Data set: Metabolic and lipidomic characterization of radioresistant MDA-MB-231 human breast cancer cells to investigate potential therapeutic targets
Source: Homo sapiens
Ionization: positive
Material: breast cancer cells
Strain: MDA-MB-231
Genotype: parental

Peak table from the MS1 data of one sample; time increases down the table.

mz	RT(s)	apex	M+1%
611.8	92	2.4e4	-
836.5	92	2.3e4	-
821.8	92	2.1e4	-
943.9	92	2.1e4	-
824.1	92	1.8e4	-
611.0	92	3.7e4	-
721.3	92	2.6e4	-
799.7	92	2.4e4	-
1168.5	92	2.0e4	66
826.2	92	1.8e4	80
734.6	92	3.7e4	-
820.5	92	3.4e4	-
789.8	92	3.2e4	63
704.8	92	1.9e4	-
716.4	92	1.7e4	-
532.2	92	3.7e4	54
816.9	92	3.2e4	-
706.5	92	2.6e4	-
613.1	92	2.2e4	-
825.0	92	2.4e4	-
1044.3	92	2.2e4	-
599.8	92	2.1e4	-
1036.6	92	2.6e4	-
762.9	92	1.9e4	-
1171.5	92	2.9e4	-
797.6	92	2.1e4	-
624.8	92	1.9e4	-
843.1	92	1.8e4	-
732.0	92	1.7e4	-
985.3	93	3.5e4	-
791.2	93	1.9e4	-
707.5	93	1.8e4	-
812.8	93	1.8e4	-
614.7	93	1.8e4	-
805.4	93	2.1e4	-
810.7	93	2.1e4	-
680.0	93	1.9e4	-
795.4	93	2.5e4	-
1007.3	93	2.3e4	-
756.6	93	2.0e4	-
535.1	93	1.7e4	-
1036.1	93	2.9e4	-
1155.8	93	2.1e4	-
985.7	93	2.5e4	-
600.9	93	2.3e4	-
625.8	93	1.8e4	-
599.1	93	1.7e4	-
1014.3	93	3.2e4	-
562.6	93	2.9e4	-
610.3	93	2.4e4	-
585.3	93	2.4e4	-
612.0	93	2.2e4	-
1043.9	93	1.8e4	74
772.7	93	2.2e4	-
834.6	93	2.2e4	-
780.6	93	2.0e4	-
537.5	93	1.9e4	-
1060.0	93	1.9e4	-
843.3	93	1.7e4	-
759.3	93	3.4e4	-
832.8	93	2.3e4	-
706.2	93	2.0e4	-
735.5	93	1.9e4	-
707.6	93	1.9e4	-
1036.4	94	2.4e4	-
822.6	94	2.4e4	73
720.0	94	2.3e4	-
746.6	94	3.6e4	-
508.7	94	3.0e4	-
834.2	94	2.6e4	-
798.7	94	2.5e4	-
775.3	94	2.0e4	-
593.7	94	1.9e4	-
769.5	94	1.9e4	-
1036.9	94	2.7e4	-
719.6	94	2.1e4	-
730.6	94	1.9e4	-
1008.4	94	1.8e4	-
1015.1	94	1.8e4	-
1168.2	94	1.7e4	-
733.6	94	3.6e4	-
706.6	94	2.9e4	-
796.6	94	2.3e4	-
815.3	94	2.0e4	-
735.5	94	2.0e4	-
1039.2	94	1.9e4	-
600.6	94	1.8e4	-
564.1	94	3.4e4	-
808.6	94	3.0e4	-
684.1	94	2.2e4	-
584.7	94	2.1e4	-
824.2	94	1.9e4	-
1071.0	94	1.9e4	-
640.8	94	1.7e4	-
833.7	94	2.1e4	-
828.8	94	1.7e4	-
610.0	94	2.5e4	-
611.2	94	2.4e4	-
812.5	94	2.3e4	-
748.6	94	2.3e4	-
793.3	94	1.8e4	-
808.7	94	2.5e4	-
580.0	94	2.2e4	-
775.9	94	2.0e4	77
1034.2	94	2.0e4	86
504.6	94	1.9e4	-
806.0	94	1.9e4	-
535.2	94	1.8e4	-
608.3	95	1.9e4	-
795.3	95	1.9e4	-
1016.3	95	1.8e4	-
532.2	95	2.9e4	-
796.5	95	2.3e4	-
1033.5	95	1.8e4	-
774.9	95	2.4e4	-
780.4	95	2.3e4	42
591.0	95	1.7e4	-
1169.4	95	2.2e4	-
1087.2	95	2.0e4	65
744.5	95	2.0e4	-
817.4	95	2.7e4	-
783.6	95	2.1e4	-
806.3	95	2.7e4	-
1034.5	95	2.4e4	-
791.2	95	2.1e4	-
824.7	95	2.0e4	-
642.0	95	1.7e4	-
762.6	95	3.4e4	-
592.5	95	2.6e4	-
747.5	95	2.3e4	-
626.8	95	2.0e4	-
584.7	95	1.8e4	-
850.4	95	1.7e4	65
768.5	95	3.2e4	-
795.6	95	2.6e4	-
823.2	95	2.3e4	-
944.0	95	2.3e4	68
811.6	95	2.1e4	-
748.6	95	1.9e4	-
986.5	95	1.7e4	-
704.1	96	2.6e4	-
797.5	96	2.3e4	-
613.2	96	2.1e4	-
792.4	96	2.0e4	-
774.1	96	1.8e4	-
809.4	96	2.3e4	-
746.5	96	3.4e4	-
508.6	96	2.2e4	-
754.5	96	1.9e4	-
504.6	96	1.9e4	-
895.6	96	3.2e4	-
577.3	96	2.8e4	-
608.9	96	2.6e4	-
718.4	96	2.3e4	-
1042.3	96	1.9e4	-
789.6	96	3.6e4	-
834.8	96	2.5e4	57
730.5	96	2.4e4	-
832.7	96	2.3e4	-
625.2	96	2.1e4	-
1038.5	96	2.0e4	95
1072.5	96	1.9e4	-
821.6	96	1.8e4	-
827.8	96	1.7e4	-
746.7	96	3.6e4	-
1168.2	96	2.3e4	-
610.3	96	2.1e4	-
960.2	96	1.9e4	-
733.5	96	3.7e4	-
610.5	96	2.4e4	-
1035.7	96	2.2e4	-
823.3	96	2.2e4	-
772.6	96	2.1e4	73
831.9	96	2.0e4	-
1037.9	96	2.0e4	-
622.9	96	1.7e4	-
594.9	96	3.6e4	-
896.5	96	2.9e4	-
577.9	97	3.6e4	-
734.7	97	3.1e4	-
609.0	97	2.8e4	-
615.0	97	2.3e4	-
522.3	97	2.2e4	-
1169.3	97	2.1e4	-
613.0	97	2.0e4	-
592.0	97	1.9e4	-
844.1	97	1.9e4	-
782.7	97	3.7e4	72
585.1	97	2.7e4	-
598.6	97	2.3e4	-
1041.7	97	1.8e4	103
1008.7	97	1.8e4	-
804.7	97	3.6e4	-
782.4	97	3.3e4	-
795.8	97	3.0e4	-
1071.9	97	1.8e4	-
766.5	97	1.7e4	-
1040.8	97	1.7e4	-
896.3	97	3.2e4	-
816.9	97	3.0e4	-
824.7	97	2.4e4	-
606.9	97	1.9e4	-
614.6	97	1.7e4	-
985.0	97	2.6e4	-
592.8	97	2.2e4	-
811.3	97	2.2e4	-
806.3	97	2.1e4	-
616.8	97	2.1e4	-
794.5	97	1.9e4	-
537.3	97	1.7e4	-
596.1	97	2.2e4	-
821.2	97	2.1e4	-
815.2	97	2.0e4	-
842.7	97	1.7e4	-
796.5	97	2.7e4	-
480.7	97	2.4e4	-
747.6	97	2.1e4	-
836.2	97	2.0e4	-
744.5	97	1.9e4	-
835.6	97	1.8e4	77
1044.4	97	1.7e4	-
824.8	97	2.1e4	-
825.5	97	1.8e4	-
561.2	97	1.7e4	-
772.6	98	2.1e4	-
793.6	98	1.9e4	-
578.6	98	3.6e4	-
593.1	98	2.7e4	-
721.4	98	2.5e4	-
576.8	98	2.5e4	-
815.0	98	2.4e4	-
1060.7	98	2.2e4	-
835.3	98	2.1e4	77
1168.3	98	2.0e4	-
688.3	98	1.8e4	-
576.0	98	1.7e4	-
578.7	98	3.2e4	-
1008.9	98	2.6e4	-
799.4	98	2.4e4	-
763.0	98	2.3e4	-
832.9	98	2.2e4	63
671.5	98	1.8e4	-
1081.6	98	1.8e4	-
687.4	98	1.8e4	-
777.1	98	1.7e4	-
747.1	98	1.7e4	-
759.8	98	2.8e4	-
808.4	98	2.4e4	-
783.7	98	2.2e4	-
704.5	98	2.2e4	-
616.8	98	2.0e4	-
1041.8	98	2.0e4	-
627.1	98	1.9e4	-
835.5	98	1.9e4	-
677.0	98	1.8e4	-
585.7	98	1.7e4	-
805.7	98	1.7e4	-
822.7	98	2.2e4	-
609.6	98	2.1e4	-
833.3	98	2.1e4	-
774.7	98	2.1e4	-
565.1	98	1.9e4	-
670.9	98	1.9e4	-
1037.7	98	1.9e4	-
800.1	98	3.7e4	-
818.0	98	3.5e4	-
774.7	98	3.3e4	-
1038.0	98	2.5e4	83
1034.7	98	2.3e4	-
719.8	98	1.8e4	-
508.7	98	2.6e4	41
593.2	98	2.3e4	-
776.3	98	1.9e4	-
670.3	98	1.9e4	-
745.7	98	1.8e4	-
537.0	99	2.3e4	-
610.0	99	2.2e4	-
841.0	99	2.0e4	-
1059.0	99	1.9e4	76
836.3	99	1.8e4	-
823.2	99	1.8e4	-
748.3	99	2.6e4	-
642.0	99	1.8e4	-
763.3	99	1.7e4	-
532.1	99	3.6e4	-
564.0	99	2.6e4	-
1056.2	99	1.9e4	-
1037.2	99	1.8e4	-
684.1	99	1.7e4	-
1058.2	99	1.7e4	-
562.6	99	3.4e4	-
734.7	99	3.3e4	68
579.1	99	2.9e4	-
1039.2	99	2.3e4	-
598.9	99	2.1e4	-
1007.9	99	2.0e4	-
783.3	99	1.9e4	-
823.5	99	1.8e4	-
825.7	99	1.8e4	65
986.2	99	1.7e4	-
730.5	99	1.9e4	-
769.3	99	1.7e4	-
706.5	99	2.8e4	-
796.5	99	2.3e4	-
748.6	99	2.3e4	-
703.5	99	1.9e4	-
537.4	99	1.8e4	-
832.5	99	1.8e4	-
585.0	99	2.5e4	-
815.8	99	2.3e4	-
799.0	99	1.9e4	-
1088.7	99	1.8e4	-
825.8	99	1.7e4	-
1035.1	99	2.1e4	-
1071.8	99	1.9e4	-
1039.7	99	1.8e4	-
1014.5	100	3.4e4	-
895.4	100	2.8e4	-
733.3	100	2.7e4	-
609.4	100	2.5e4	-
1042.3	100	1.9e4	-
792.6	100	1.9e4	-
825.0	100	2.5e4	-
811.6	100	2.1e4	-
732.1	100	3.2e4	-
734.2	100	3.2e4	-
758.0	100	3.0e4	-
768.6	100	2.9e4	-
818.0	100	2.3e4	-
896.8	100	2.1e4	-
975.6	100	1.9e4	-
804.5	100	3.6e4	-
718.5	100	3.6e4	-
578.7	100	3.4e4	-
985.6	100	2.7e4	-
703.5	100	2.6e4	-
564.4	100	2.5e4	-
810.6	100	2.4e4	-
833.8	100	2.1e4	-
813.7	100	1.9e4	-
821.8	100	1.8e4	-
688.2	100	1.7e4	-
759.7	100	2.7e4	-
595.9	100	2.5e4	-
562.6	100	2.1e4	-
798.2	100	2.0e4	-
773.6	100	1.9e4	-
1015.5	100	1.8e4	-
896.0	100	3.1e4	-
576.5	100	2.6e4	-
1169.4	100	2.5e4	-
1044.9	100	1.9e4	-
480.6	100	1.8e4	-
1036.7	100	2.4e4	-
796.7	100	2.4e4	-
721.1	100	1.9e4	-
671.2	100	1.7e4	-
783.5	100	2.6e4	-
508.7	100	2.4e4	-
522.4	100	2.2e4	-
598.8	100	1.8e4	-
815.2	101	2.3e4	-
792.5	101	2.1e4	-
522.9	101	2.1e4	-
944.1	101	1.8e4	-
704.5	101	2.8e4	56
721.6	101	2.4e4	-
565.1	101	2.0e4	-
679.7	101	1.9e4	-
561.0	101	1.7e4	-
784.4	101	3.7e4	-
821.4	101	3.0e4	63
1168.5	101	3.0e4	-
795.7	101	2.1e4	-
1061.8	101	1.9e4	-
612.0	101	2.1e4	-
687.3	101	2.0e4	-
1008.6	101	2.0e4	-
608.8	101	2.8e4	-
1044.0	101	2.2e4	-
735.6	101	2.0e4	-
797.4	101	2.4e4	-
1072.1	101	1.9e4	-
586.2	101	1.7e4	-
766.3	101	1.7e4	-
844.6	101	1.7e4	-
592.5	101	2.3e4	-
809.4	101	2.1e4	-
796.1	101	2.0e4	-
608.3	101	1.8e4	-
747.9	101	1.7e4	-
578.3	102	2.6e4	-
721.4	102	2.5e4	-
832.7	102	2.2e4	-
616.8	102	1.8e4	64
1055.3	102	1.7e4	-
532.2	102	3.4e4	-
771.6	102	2.6e4	-
1037.9	102	1.8e4	-
585.2	102	3.0e4	-
